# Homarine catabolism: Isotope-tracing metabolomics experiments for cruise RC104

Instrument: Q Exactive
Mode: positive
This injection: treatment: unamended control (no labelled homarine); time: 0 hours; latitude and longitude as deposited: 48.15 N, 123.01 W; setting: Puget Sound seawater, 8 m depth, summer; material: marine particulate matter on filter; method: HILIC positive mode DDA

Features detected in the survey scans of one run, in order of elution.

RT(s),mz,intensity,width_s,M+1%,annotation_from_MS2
380,212.143,4.3e4,295,21,
382,90.092,5.7e5,20,4,
382,158.117,6.6e4,32,12,
399,120.081,2.3e5,27,9,
400,140.959,4.4e4,23,-,
402,166.086,3.7e5,29,10,C9H12NO2+
403,118.123,2.1e5,22,6,
403,174.136,8.2e4,26,10,
413,188.092,6.9e4,25,-,
413,225.207,4.9e4,162,-,C12H25N4+
415,155.081,4.6e5,22,7,C7H11N2O2+
421,137.046,1.5e6,23,5,
421,182.104,1.7e5,20,8,
421,159.028,7.9e4,23,8,
424,150.077,4.7e4,19,-,
427,99.056,1.1e5,19,-,
427,124.041,5.3e4,15,-,
429,228.098,1.0e5,20,11,
431,128.954,1.7e5,120,-,
432,212.139,3.8e5,21,-,
432,124.041,6.3e4,11,-,
434,144.102,1.3e6,22,8,
434,113.108,2.2e5,39,8,
434,168.149,1.1e5,24,11,
438,132.102,1.4e6,27,6,C6H14NO2+
438,201.052,4.9e4,21,-,C5H14O6P+
441,127.073,3.0e5,19,4,
441,184.064,1.1e5,18,-,C5H14NO4S+
442,283.128,5.6e4,28,-,
443,76.076,5.0e6,18,0,
443,285.144,4.4e6,25,15,C13H21N2O5+
443,77.080,1.7e5,17,-,
449,157.097,7.8e5,18,7,
450,112.051,6.4e5,41,4,
453,160.097,1.6e5,19,9,
455,118.065,4.5e5,7,-,
455,162.112,9.7e4,29,11,
456,152.070,3.6e5,21,10,
456,86.097,8.2e4,40,-,
459,118.065,4.5e5,12,-,
463,190.090,4.3e4,18,-,
464,189.123,5.3e4,21,-,
465,179.005,1.2e5,18,-,Arsenobetaine; C5H11AsO2 [M+H]+
467,62.061,2.7e5,71,-,
468,118.062,5.6e4,19,-,
470,94.546,4.7e4,13,-,
471,174.112,1.3e5,26,9,C8H16NO3+
471,62.982,5.9e4,90,-,
474,118.086,1.1e8,18,6,
474,204.123,2.7e5,21,10,C9H18NO4+
474,118.418,1.3e5,10,-,
474,186.944,6.3e4,103,-,
474,105.074,5.7e4,212,-,
475,176.139,3.6e5,17,9,C7H18N3O2+
475,117.755,1.6e5,13,-,
475,118.419,1.5e5,13,-,
476,141.066,1.1e6,18,7,
476,119.083,4.1e5,18,7,
476,64.016,1.1e5,36,-,
476,117.967,8.6e4,13,-,
477,118.063,1.2e5,13,-,
477,118.110,1.1e5,14,-,
477,118.205,4.4e4,9,-,
478,62.061,3.1e5,122,-,
478,124.041,1.7e5,35,-,
478,95.061,9.0e4,182,-,
478,183.076,8.3e4,21,-,C8H11N2O3+
478,118.103,4.7e4,17,-,
480,268.104,6.8e4,21,-,
480,105.043,5.4e4,18,-,
481,152.057,1.9e5,10,-,
481,242.150,1.5e5,20,-,C11H20N3O3+
484,94.546,4.9e4,9,-,
488,198.076,9.1e5,19,11,C9H12NO4+
489,150.058,2.0e5,21,6,Methionine; C5H11NO2S [M+H]+
490,190.107,2.1e5,186,-,C8H16NO4+
490,137.046,1.7e5,21,-,
492,269.088,5.5e4,18,12,
496,160.097,5.2e5,20,7,
498,218.138,9.6e4,20,14,C10H20NO4+
499,152.047,1.3e5,104,-,
505,94.066,8.3e4,24,-,
506,138.055,1.4e7,18,8,
509,347.144,2.5e5,20,15,
513,301.139,2.5e5,20,14,C13H21N2O6+
515,174.112,1.9e5,24,8,
515,122.006,1.5e5,58,-,
515,87.092,1.3e5,197,-,
515,176.128,6.8e4,19,-,
515,144.078,6.0e4,8,-,
515,172.116,5.6e4,100,-,
515,197.008,5.2e4,46,-,
516,158.154,3.6e5,36,-,
516,127.073,6.8e4,102,-,
516,86.061,6.7e4,127,-,
517,112.051,2.4e5,17,4,
517,244.093,1.3e5,17,16,
517,120.972,7.3e4,52,-,
517,94.546,5.8e4,43,-,
520,143.081,1.1e7,18,7,
520,97.076,5.9e5,19,4,C5H9N2+
520,181.031,1.6e5,42,-,
522,175.108,5.8e5,22,7,C7H15N2O3+
522,144.078,8.1e4,11,-,
523,178.107,1.8e6,22,7,C7H16NO4+
524,158.081,1.4e5,24,8,
526,82.014,6.9e4,39,-,
526,139.050,4.8e4,72,-,
526,128.071,4.4e4,24,-,
527,174.039,1.0e5,16,6,
527,170.117,5.0e4,17,-,
528,162.112,2.4e6,19,7,C7H16NO3+
528,197.114,2.1e5,13,7,
528,176.092,8.4e4,20,11,
528,221.084,4.8e4,19,-,
529,152.057,3.7e6,15,5,C5H6N5O+
529,153.054,6.6e4,15,-,
531,82.014,6.5e4,23,-,
531,102.092,4.7e4,32,-,
532,148.097,1.3e6,29,6,C6H14NO3+
533,146.117,5.5e5,17,7,C7H16NO2+
533,168.069,1.9e5,17,-,
535,236.149,1.5e6,18,10,
539,121.032,4.5e6,16,4,C4H9O2S+
540,165.058,1.5e5,15,8,
540,283.906,4.9e4,43,-,
541,180.102,6.5e5,18,10,C10H14NO2+
541,189.123,3.5e5,16,8,C8H17N2O3+
543,160.097,1.3e6,19,7,C7H14NO3+
543,130.050,5.8e4,21,-,
544,166.086,1.6e5,16,11,
551,228.134,7.6e4,17,-,
551,130.086,5.2e4,24,-,C6H12NO2+
559,143.048,1.1e5,97,-,
559,82.014,7.6e4,14,-,
561,146.081,2.4e5,18,6,C6H12NO3+
562,155.081,5.7e6,15,8,C7H11N2O2+
562,225.982,1.7e5,51,-,
562,171.049,4.4e4,50,-,
565,227.980,2.0e5,50,-,
565,161.092,1.2e5,23,8,
567,199.037,4.5e4,53,-,
568,146.117,5.0e5,17,7,C7H16NO2+
568,158.117,1.9e5,20,10,C8H16NO2+
568,82.014,7.0e4,6,-,
570,173.047,4.5e4,52,-,
571,194.117,7.4e4,220,-,C11H16NO2+
572,116.071,4.8e6,19,6,
572,70.066,3.5e5,19,5,
572,106.087,1.5e5,28,-,
578,141.051,7.9e5,105,5,
580,124.041,4.5e5,100,-,
580,142.052,9.4e4,98,-,
581,166.046,3.3e5,158,-,
581,198.089,1.3e5,15,8,
583,118.065,5.9e5,139,-,
584,152.070,2.3e5,18,9,
584,100.025,5.3e4,77,-,
585,144.102,2.6e6,17,7,
587,115.123,8.0e4,1054,-,C6H15N2+
588,118.086,1.1e6,5,-,
588,134.081,4.0e5,51,-,C5H12NO3+
588,138.055,3.6e5,5,-,
588,246.097,1.4e5,40,11,C10H16NO6+
588,182.094,5.3e4,19,-,
588,76.076,5.3e4,5,-,
588,303.155,4.5e4,16,17,
591,142.086,2.6e5,16,8,
596,132.102,2.8e7,18,7,C6H14NO2+
596,143.081,8.7e5,24,6,
596,166.086,4.8e5,16,9,
596,132.495,4.5e4,5,-,
596,131.710,4.5e4,15,-,
597,133.099,9.5e4,18,-,
597,173.092,7.6e4,16,-,
600,145.061,2.3e5,33,6,
601,160.097,9.4e5,16,7,C7H14NO3+
603,111.092,1.2e5,165,-,C6H11N2+
604,137.051,1.2e5,4,-,
604,148.042,6.2e4,14,-,
606,194.084,5.6e4,86,-,
610,135.018,7.9e4,5,-,
610,102.034,5.8e4,65,-,
611,174.112,4.8e4,27,-,
613,120.024,4.5e4,14,-,
614,135.047,9.7e7,17,6,
614,162.112,2.3e6,21,8,C7H16NO3+
614,136.047,8.0e5,16,-,
614,63.027,2.3e5,15,-,
614,182.081,1.8e5,24,-,
614,156.977,4.4e4,70,-,
615,73.029,5.4e4,13,-,
617,146.117,4.4e6,17,7,C7H16NO2+
617,160.133,2.1e5,17,14,C8H18NO2+
617,134.642,1.5e5,13,-,
617,135.454,1.4e5,13,-,
617,135.076,7.3e4,15,-,
618,154.980,1.5e5,75,-,
618,179.073,7.1e4,20,-,
618,205.986,6.6e4,15,-,
